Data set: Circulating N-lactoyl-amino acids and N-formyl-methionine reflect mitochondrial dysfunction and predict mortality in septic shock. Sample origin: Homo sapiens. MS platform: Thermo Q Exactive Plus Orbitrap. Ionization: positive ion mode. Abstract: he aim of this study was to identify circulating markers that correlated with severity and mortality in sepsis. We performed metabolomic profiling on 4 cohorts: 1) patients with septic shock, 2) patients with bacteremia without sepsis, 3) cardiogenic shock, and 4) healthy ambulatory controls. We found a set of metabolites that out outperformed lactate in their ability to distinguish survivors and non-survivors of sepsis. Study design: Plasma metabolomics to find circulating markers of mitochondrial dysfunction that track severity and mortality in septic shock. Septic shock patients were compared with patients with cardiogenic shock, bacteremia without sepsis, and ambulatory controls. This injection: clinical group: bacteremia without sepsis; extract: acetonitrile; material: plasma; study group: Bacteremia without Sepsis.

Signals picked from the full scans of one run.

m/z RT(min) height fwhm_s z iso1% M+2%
207.113 4.13 2.4e5 7 - - -
198.062 4.13 2.2e5 6 - - -
175.079 4.13 2.0e5 7 - - -
163.086 4.13 1.8e5 8 - - -
93.070 4.13 1.8e5 7 - - -
475.247 4.13 1.6e5 6 1 34 -
117.114 4.13 1.6e5 22 - - -
275.124 4.13 1.5e5 6 - - -
119.073 4.13 1.2e5 7 - - -
174.055 4.13 1.1e5 8 - - -
102.046 4.13 9.0e4 7 - - -
121.065 4.13 7.7e4 7 - - -
104.062 4.13 7.1e4 6 - - -
175.108 4.13 6.1e4 9 - - -
501.198 4.13 6.1e4 14 - - -
119.086 4.13 5.4e4 25 - - -
525.100 4.13 5.3e4 6 - - -
143.082 4.13 5.1e4 79 - - -
329.005 4.13 4.6e4 15 - - -
147.113 4.13 4.6e4 14 - - -
155.082 4.13 4.5e4 15 - - -
330.098 4.13 4.5e4 14 - - -
528.198 4.13 4.5e4 8 - - -
159.113 4.13 3.5e4 13 - - -
403.151 4.13 3.3e4 7 - - -
247.048 4.15 6.8e5 6 1 8 -
136.076 4.15 6.8e5 7 1 10 -
85.028 4.15 3.5e5 7 - - -
234.167 4.15 2.6e5 6 - - -
578.338 4.15 1.9e5 5 - - -
226.024 4.15 1.9e5 7 - - -
513.299 4.15 1.7e5 7 - - -
236.171 4.15 1.5e5 7 - - -
440.117 4.15 1.4e5 7 - - -
148.076 4.15 1.4e5 7 - - -
204.042 4.15 1.3e5 8 - - -
297.106 4.15 1.3e5 5 - - -
281.113 4.15 1.3e5 5 - - -
330.166 4.15 1.2e5 3 - - -
794.468 4.15 1.2e5 6 - - -
176.139 4.15 1.2e5 26 - - -
173.081 4.15 1.1e5 7 - - -
299.091 4.15 1.0e5 3 - - -
516.274 4.15 9.0e4 7 - - -
455.069 4.15 8.6e4 7 - - -
269.030 4.15 8.5e4 6 - - -
584.171 4.15 6.7e4 6 - - -
93.021 4.15 5.8e4 29 - - -
164.925 4.15 5.7e4 6 - - -
283.983 4.15 5.6e4 9 - - -
498.075 4.15 5.3e4 6 - - -
224.095 4.15 5.2e4 35 - - -
241.105 4.15 4.7e4 7 - - -
213.160 4.15 4.5e4 28 - - -
112.087 4.15 4.4e4 39 - - -
378.240 4.15 4.3e4 17 - - -
149.019 4.17 8.5e5 6 - - -
490.286 4.17 6.2e5 6 1 25 -
646.416 4.17 4.3e5 6 1 40 -
534.312 4.17 4.3e5 5 - - -
651.371 4.17 2.4e5 7 1 37 -
268.009 4.17 2.4e5 8 - - -
296.149 4.17 1.4e5 5 - - -
673.352 4.17 1.1e5 8 - - -
666.385 4.17 1.0e5 6 - - -
233.151 4.17 1.0e5 7 - - -
257.155 4.17 1.0e5 7 - - -
664.369 4.17 9.5e4 6 - - -
226.082 4.17 9.4e4 7 - - -
395.195 4.17 8.3e4 15 - - -
270.006 4.17 8.1e4 9 - - -
311.014 4.17 8.1e4 8 - - -
254.136 4.17 7.7e4 7 - - -
422.195 4.17 5.7e4 23 - - -
314.147 4.17 5.4e4 94 - - -
334.137 4.17 5.0e4 11 - - -
151.025 4.17 5.0e4 5 - - -
180.102 4.17 4.6e4 12 - - -
161.038 4.17 4.3e4 8 - - -
117.066 4.17 4.0e4 35 - - -
154.061 4.19 8.4e4 7 - - -
325.967 4.19 6.8e4 7 - - -
629.389 4.19 5.7e4 7 - - -
327.964 4.19 4.5e4 11 - - -
446.259 4.21 6.4e5 5 1 22 -
203.139 4.21 1.8e5 6 - - -
223.021 4.21 1.6e5 7 - - -
326.146 4.21 1.2e5 8 - - -
246.108 4.21 9.8e4 6 - - -
632.363 4.21 7.0e4 6 - - -
310.131 4.21 3.5e4 8 - - -
173.129 4.23 1.7e5 7 - - -
511.283 4.23 1.4e5 6 - - -
363.126 4.23 1.3e5 6 - - -
407.189 4.23 1.1e5 4 - - -
408.180 4.23 1.0e5 15 - - -
141.102 4.23 8.4e4 8 - - -
620.400 4.23 8.2e4 9 - - -
182.081 4.23 7.0e4 13 - - -
760.484 4.23 6.9e4 5 - - -
266.985 4.23 5.0e4 6 - - -
489.299 4.23 4.4e4 5 - - -
147.149 4.23 4.3e4 8 - - -
210.079 4.23 4.1e4 7 - - -
87.046 4.23 3.8e4 30 - - -
358.207 4.25 7.3e5 5 1 16 -
234.024 4.25 2.4e5 7 - - -
329.142 4.25 2.3e5 5 - - -
363.162 4.25 1.3e5 5 - - -
192.039 4.25 8.8e4 6 - - -
291.983 4.25 8.7e4 6 - - -
154.084 4.25 7.3e4 7 - - -
183.074 4.25 7.2e4 4 - - -
236.021 4.25 6.9e4 6 - - -
191.081 4.25 6.6e4 15 - - -
293.980 4.25 6.2e4 5 - - -
341.181 4.25 5.5e4 4 - - -
468.236 4.25 5.2e4 6 - - -
73.028 4.25 4.2e4 8 - - -
142.061 4.25 3.5e4 20 - - -
100.051 4.25 3.3e4 47 - - -
314.181 4.27 7.2e5 6 1 11 -
80.049 4.27 4.0e5 7 - - -
230.139 4.27 3.3e5 8 1 9 -
319.136 4.27 1.7e5 4 - - -
297.154 4.27 1.6e5 6 - - -
159.076 4.27 1.2e5 5 - - -
217.068 4.27 1.0e5 11 - - -
495.239 4.27 7.0e4 9 - - -
113.071 4.27 6.9e4 8 - - -
366.187 4.27 5.9e4 6 - - -
248.043 4.27 4.4e4 6 - - -
630.347 4.27 4.0e4 6 - - -
176.029 4.29 4.4e5 6 - - -
257.074 4.29 3.0e5 7 1 13 -
115.087 4.29 2.8e5 8 - - -
86.093 4.29 2.5e5 6 - - -
132.050 4.29 1.8e5 10 - - -
181.046 4.29 1.6e5 5 - - -
132.066 4.29 1.4e5 8 - - -
273.048 4.29 1.4e5 7 - - -
218.139 4.29 9.3e4 4 - - -
173.092 4.29 8.7e4 8 - - -
243.084 4.29 7.2e4 6 - - -
371.032 4.29 7.2e4 7 - - -
233.988 4.29 5.0e4 5 - - -
137.082 4.29 4.4e4 6 - - -
187.058 4.31 9.4e5 6 1 8 -
90.055 4.31 1.1e5 12 - - -
137.069 4.31 7.7e4 11 - - -
203.032 4.31 7.0e4 6 - - -
640.369 4.31 6.6e4 6 - - -
442.117 4.31 5.1e4 6 - - -
93.065 4.31 5.0e4 10 - - -
403.189 4.31 3.7e4 11 - - -
270.155 4.33 8.3e5 5 - - -
253.128 4.33 8.2e5 6 1 10 -
289.041 4.33 6.5e5 7 1 10 -
283.033 4.33 5.3e5 7 1 9 7
245.077 4.33 3.1e5 6 1 13 -
275.110 4.33 2.6e5 5 - - -
533.110 4.33 1.7e5 5 - - -
618.384 4.33 1.5e5 10 1 36 -
555.092 4.33 7.8e4 5 - - -
305.014 4.33 7.3e4 6 - - -
155.045 4.33 5.9e4 5 - - -
404.958 4.33 5.6e4 6 - - -
277.104 4.33 5.2e4 6 - - -
268.056 4.33 4.5e4 9 - - -
413.079 4.33 3.8e4 6 - - -
473.064 4.35 2.9e5 6 1 14 -
495.046 4.35 1.7e5 6 - - -
302.196 4.35 1.2e5 7 - - -
209.056 4.35 9.2e4 6 - - -
96.081 4.35 8.0e4 7 - - -
200.139 4.35 6.4e4 5 - - -
553.004 4.35 5.8e4 5 - - -
298.165 4.35 4.4e4 6 - - -
263.139 4.35 3.9e4 6 - - -
162.022 4.35 3.3e4 5 - - -
346.999 4.35 3.2e4 6 - - -
258.074 4.37 5.8e5 5 - - -
264.082 4.37 2.1e5 5 - - -
278.171 4.37 1.3e5 5 - - -
215.064 4.37 1.0e5 7 - - -
286.107 4.37 4.3e4 5 - - -
299.024 4.37 3.7e4 6 - - -
88.076 4.39 7.1e5 7 - - -
209.102 4.39 6.5e5 5 - - -
231.084 4.39 3.9e5 5 - - -
413.017 4.39 3.3e5 7 - - -
246.108 4.39 3.2e5 6 - - -
606.348 4.39 2.1e5 6 1 35 -
226.129 4.39 1.3e5 5 - - -
434.999 4.39 1.3e5 7 - - -
558.290 4.39 9.8e4 13 1 39 -
637.355 4.39 7.7e4 6 - - -
163.096 4.39 7.0e4 5 - - -
246.098 4.39 6.8e4 6 - - -
277.042 4.39 6.4e4 6 - - -
632.400 4.39 6.3e4 7 - - -
381.105 4.39 5.2e4 7 - - -
638.355 4.39 5.2e4 10 - - -
260.072 4.39 4.6e4 5 - - -
268.090 4.39 4.6e4 7 - - -
616.369 4.39 4.5e4 11 - - -
659.337 4.39 4.4e4 5 - - -
244.968 4.39 3.9e4 6 - - -
397.079 4.39 3.8e4 5 - - -
200.128 4.39 3.6e4 7 - - -
205.155 4.39 3.3e4 13 - - -
100.076 4.41 4.3e5 6 - - -
165.014 4.41 4.2e5 10 - - -
228.994 4.41 3.0e5 9 1 6 -
279.134 4.41 2.6e5 6 1 14 -
160.097 4.41 1.5e5 6 - - -
292.174 4.41 1.2e5 6 - - -
132.118 4.41 1.1e5 5 - - -
301.116 4.41 1.0e5 6 - - -
267.114 4.41 7.0e4 6 - - -
261.095 4.41 6.3e4 7 - - -
563.246 4.41 5.0e4 13 - - -
377.191 4.41 4.7e4 5 - - -
492.958 4.41 4.7e4 6 - - -
222.972 4.41 3.5e4 10 - - -
200.092 4.41 3.3e4 11 - - -
221.092 4.43 6.2e5 7 - - -
274.165 4.43 3.8e5 6 1 15 -
243.074 4.43 2.2e5 6 - - -
220.108 4.43 2.1e5 29 - - -
337.142 4.43 1.7e5 6 1 19 -
237.087 4.43 1.4e5 7 - - -
382.071 4.43 1.2e5 7 - - -
141.066 4.43 7.6e4 10 - - -
440.029 4.43 7.1e4 6 - - -
259.069 4.43 7.1e4 6 - - -
265.056 4.43 6.4e4 7 - - -
344.912 4.43 5.7e4 9 - - -
418.048 4.43 5.5e4 7 - - -
348.238 4.43 5.3e4 6 - - -
131.278 4.43 5.2e4 16 - - -
261.077 4.43 4.7e4 18 - - -
318.090 4.43 4.7e4 10 - - -
219.134 4.43 4.7e4 6 - - -
468.237 4.43 4.5e4 5 - - -
253.109 4.43 4.5e4 17 - - -
97.065 4.43 3.9e4 12 - - -
495.237 4.43 3.6e4 5 - - -
221.045 4.45 7.9e5 6 - - -
88.076 4.45 6.9e5 8 1 5 -
199.063 4.45 6.8e5 6 - - -
114.066 4.45 3.3e5 35 - - -
152.068 4.45 2.2e5 6 - - -
234.024 4.45 2.1e5 7 - - -
127.050 4.45 1.8e5 5 - - -
329.142 4.45 1.8e5 6 - - -
174.050 4.45 1.5e5 5 - - -
156.065 4.45 1.4e5 5 - - -
275.124 4.45 1.3e5 6 - - -
604.333 4.45 1.2e5 6 1 41 -
158.081 4.45 1.2e5 5 - - -
297.106 4.45 1.2e5 6 - - -
237.019 4.45 9.8e4 5 - - -
197.078 4.45 9.5e4 5 - - -
115.075 4.45 9.1e4 6 - - -
131.084 4.45 7.8e4 7 - - -
408.180 4.45 7.8e4 6 - - -
82.065 4.45 7.6e4 5 - - -
154.084 4.45 7.0e4 6 - - -
89.071 4.45 6.9e4 40 - - -
236.021 4.45 6.1e4 6 - - -
758.568 4.45 5.8e4 9 - - -
70.073 4.45 5.1e4 5 - - -
291.983 4.45 4.7e4 5 - - -
203.081 4.45 4.6e4 9 - - -
188.128 4.45 4.4e4 6 - - -
210.079 4.45 4.4e4 6 - - -
266.105 4.45 4.3e4 6 - - -
117.102 4.45 4.1e4 17 - - -
138.066 4.45 3.5e4 18 - - -
148.097 4.47 6.2e5 6 - - -
80.050 4.47 5.9e5 45 - - -
172.097 4.47 5.8e5 6 - - -
186.112 4.47 4.5e5 6 - - -
129.102 4.47 2.3e5 8 - - -
353.192 4.47 2.0e5 7 - - -
324.080 4.47 9.8e4 6 - - -
157.072 4.47 9.7e4 6 - - -
179.054 4.47 8.9e4 6 - - -
475.247 4.47 7.7e4 5 - - -
171.113 4.47 6.9e4 11 - - -
194.079 4.47 6.4e4 7 - - -
216.058 4.47 6.0e4 6 - - -
258.068 4.47 5.1e4 5 - - -
196.058 4.47 4.7e4 5 - - -
274.201 4.47 4.5e4 7 - - -
492.143 4.47 3.9e4 8 - - -
312.155 4.47 3.5e4 5 - - -
204.087 4.49 7.3e5 10 1 8 -
222.097 4.49 4.4e5 12 1 10 -
128.954 4.49 3.8e5 6 - - -
186.076 4.49 2.9e5 10 1 11 -
138.055 4.49 2.3e5 8 - - -
126.055 4.49 1.1e5 18 - - -
155.010 4.49 1.1e5 4 - - -
538.149 4.49 7.0e4 7 - - -
120.066 4.49 6.3e4 7 - - -
98.984 4.49 4.1e4 15 - - -
206.040 4.51 4.1e5 6 - - -
230.139 4.51 1.6e5 6 - - -
200.032 4.51 1.1e5 5 - - -
465.169 4.51 8.9e4 6 - - -
415.114 4.51 7.3e4 5 - - -
289.071 4.51 6.6e4 24 - - -
96.044 4.51 6.4e4 22 - - -
97.040 4.51 6.3e4 94 - - -
235.071 4.51 4.7e4 13 - - -
592.368 4.51 4.3e4 6 - - -
121.040 4.51 3.5e4 6 - - -
132.066 4.53 9.4e5 7 1 4 -
359.124 4.53 2.9e5 12 1 14 -
144.066 4.53 2.5e5 11 - - -
345.064 4.53 2.3e5 4 - - -
128.071 4.53 2.0e5 12 - - -
323.083 4.53 1.4e5 4 - - -
383.103 4.53 1.2e5 5 - - -
104.119 4.53 1.1e5 8 - - -
484.089 4.53 9.5e4 4 - - -
279.031 4.53 8.9e4 5 - - -
104.094 4.53 6.2e4 11 - - -
585.270 4.53 6.2e4 6 - - -
321.078 4.53 6.0e4 6 - - -
147.022 4.53 3.6e4 7 - - -
602.316 4.53 3.5e4 5 - - -
142.123 4.53 3.4e4 24 - - -
154.047 4.55 9.3e5 8 - - -
177.988 4.55 4.8e5 7 - - -
279.056 4.55 4.3e5 6 - - -
76.039 4.55 3.5e5 6 - - -
118.050 4.55 3.4e5 6 - - -
317.012 4.55 2.7e5 6 - - -
105.104 4.55 2.5e5 10 - - -
243.139 4.55 2.0e5 6 - - -
106.111 4.55 1.4e5 10 - - -
189.123 4.55 1.4e5 11 - - -
220.151 4.55 1.2e5 6 - - -
106.114 4.55 9.4e4 13 - - -
240.120 4.55 9.2e4 6 - - -
222.155 4.55 9.1e4 6 - - -
288.087 4.55 9.0e4 10 - - -
159.065 4.55 8.2e4 6 - - -
386.124 4.55 8.2e4 10 - - -
498.021 4.55 8.1e4 7 - - -
441.066 4.55 7.4e4 5 - - -
102.037 4.55 7.4e4 7 - - -
72.044 4.55 7.3e4 11 - - -
375.098 4.55 6.3e4 9 - - -
398.253 4.55 5.7e4 9 - - -
446.135 4.55 4.4e4 18 - - -
176.029 4.55 3.9e4 6 - - -
457.161 4.55 3.5e4 21 - - -
102.055 4.57 3.6e5 7 - - -
148.043 4.57 2.0e5 7 - - -
228.117 4.57 1.6e5 5 - - -
174.087 4.57 1.6e5 6 - - -
302.196 4.57 1.3e5 6 - - -
87.026 4.57 9.0e4 7 - - -
234.087 4.57 6.3e4 22 - - -
157.061 4.57 4.9e4 8 - - -
265.091 4.57 4.2e4 5 - - -
472.071 4.57 4.0e4 5 - - -
334.137 4.57 3.5e4 15 - - -
246.095 4.59 6.3e5 6 1 10 -
262.038 4.59 6.3e5 10 1 10 -
306.002 4.59 3.6e5 10 1 11 -
163.054 4.59 2.1e5 5 - - -
284.020 4.59 1.5e5 11 - - -
333.046 4.59 1.2e5 8 - - -
262.069 4.59 1.1e5 5 - - -
358.996 4.59 1.1e5 10 - - -
445.026 4.59 1.1e5 7 - - -
224.113 4.59 1.0e5 7 - - -
196.986 4.59 8.0e4 10 - - -
433.071 4.59 7.5e4 7 - - -
265.116 4.59 6.5e4 15 - - -
477.213 4.59 6.1e4 13 - - -
508.138 4.59 6.0e4 6 - - -
321.976 4.59 4.6e4 10 - - -
327.984 4.59 3.9e4 8 - - -
118.123 4.61 3.8e5 21 - - -
279.084 4.61 2.2e5 4 - - -
73.076 4.61 1.0e5 22 - - -
304.212 4.61 4.9e4 7 - - -
104.099 4.61 4.6e4 13 - - -
194.022 4.63 2.2e5 9 - - -
183.996 4.63 1.3e5 7 - - -
117.390 4.63 9.2e4 7 - - -
202.006 4.63 6.6e4 7 - - -
221.969 4.63 6.2e4 9 - - -
667.062 4.63 5.6e4 6 - - -
